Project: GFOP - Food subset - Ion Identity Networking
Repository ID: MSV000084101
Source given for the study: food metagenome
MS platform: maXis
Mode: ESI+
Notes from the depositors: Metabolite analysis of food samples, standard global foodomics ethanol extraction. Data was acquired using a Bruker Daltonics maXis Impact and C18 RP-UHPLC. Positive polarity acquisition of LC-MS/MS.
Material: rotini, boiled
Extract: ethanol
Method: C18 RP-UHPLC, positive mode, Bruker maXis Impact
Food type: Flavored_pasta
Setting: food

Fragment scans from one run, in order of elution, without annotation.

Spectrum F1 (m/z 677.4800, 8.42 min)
{"productMz": [89.0597, 133.0856, 184.0741, 185.0773, 308.2894, 461.2881, 677.4820], "relInt": [0.01, 0.01, 0.23, 0.02, 0.01, 0.01, 1.00]}

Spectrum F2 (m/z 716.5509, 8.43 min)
{"productMz": [89.0590, 133.0849, 175.0985, 177.1143, 184.0739, 221.1384, 265.1647, 459.2806, 503.3035, 504.3109, 577.5211, 578.5231], "relInt": [0.25, 1.00, 0.10, 0.55, 0.48, 0.20, 0.16, 0.10, 0.60, 0.13, 0.26, 0.14]}

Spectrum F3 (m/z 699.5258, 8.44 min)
{"productMz": [133.0864, 178.1178, 184.0734, 185.0781, 517.3815, 641.3817, 664.4549, 665.4612], "relInt": [0.04, 0.04, 1.00, 0.08, 0.12, 0.08, 0.20, 0.06]}

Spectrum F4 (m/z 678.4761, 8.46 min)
{"productMz": [86.0957, 125.0008, 184.0734, 185.0776, 186.0794, 350.2480, 353.2691, 495.4040, 496.3455, 496.4070, 535.3961, 678.4803], "relInt": [0.02, 0.02, 1.00, 0.07, 0.02, 0.01, 0.09, 0.04, 0.01, 0.02, 0.02, 0.28]}

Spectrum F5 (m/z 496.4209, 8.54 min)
{"productMz": [89.0610, 133.0864, 177.1129, 184.0744, 283.1744, 284.1818, 494.5701], "relInt": [0.25, 1.00, 0.69, 0.39, 0.61, 0.16, 0.31]}

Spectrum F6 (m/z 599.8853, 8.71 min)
{"productMz": [200.1646, 201.1720, 309.2802, 310.2856, 382.3735, 383.3736], "relInt": [1.00, 0.10, 0.28, 0.08, 0.10, 0.10]}

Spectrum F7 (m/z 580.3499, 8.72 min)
{"productMz": [147.1170, 184.0732, 309.2806, 310.2844, 339.2195, 580.3536], "relInt": [0.05, 0.09, 0.39, 0.07, 0.11, 1.00]}

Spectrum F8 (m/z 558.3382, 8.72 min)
{"productMz": [309.2792, 310.2741, 558.3389], "relInt": [0.37, 0.04, 1.00]}

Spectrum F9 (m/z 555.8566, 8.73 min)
{"productMz": [156.1380, 309.2763, 310.2846], "relInt": [0.25, 1.00, 0.25]}

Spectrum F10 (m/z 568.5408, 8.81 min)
{"productMz": [170.1546, 282.2806, 310.3145, 382.3679, 551.5302, 568.5400], "relInt": [0.56, 0.04, 0.04, 0.03, 0.05, 1.00]}

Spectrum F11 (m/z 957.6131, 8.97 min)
{"productMz": [109.0989, 123.1153, 135.1172, 147.1188, 149.1341, 184.0720, 204.0869, 233.2278, 243.2120, 245.2232, 259.2070, 261.2204, 262.2240, 263.2351, 264.2403, 274.0916, 279.2312, 282.2772, 317.2504, 333.2404, 335.2575, 336.2630, 337.2743, 338.2758, 339.2893, 353.2703, 366.1410, 517.3899, 523.4538, 597.4882, 598.4935, 599.4914, 615.4993, 616.5007, 617.5013, 780.5610], "relInt": [0.02, 0.02, 0.04, 0.03, 0.03, 0.04, 0.03, 0.04, 0.10, 0.03, 0.06, 0.26, 0.06, 0.07, 0.02, 0.03, 0.02, 0.02, 0.03, 0.04, 0.80, 0.16, 1.00, 0.29, 0.06, 0.05, 0.02, 0.03, 0.02, 0.29, 0.10, 0.02, 0.80, 0.35, 0.08, 0.02]}

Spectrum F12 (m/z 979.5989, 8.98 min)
{"productMz": [184.0578, 184.0750, 337.2688, 339.2844, 617.5266, 699.3561, 810.5866, 811.5983, 979.5976], "relInt": [0.03, 0.04, 0.03, 0.02, 0.03, 0.04, 0.03, 0.04, 1.00]}
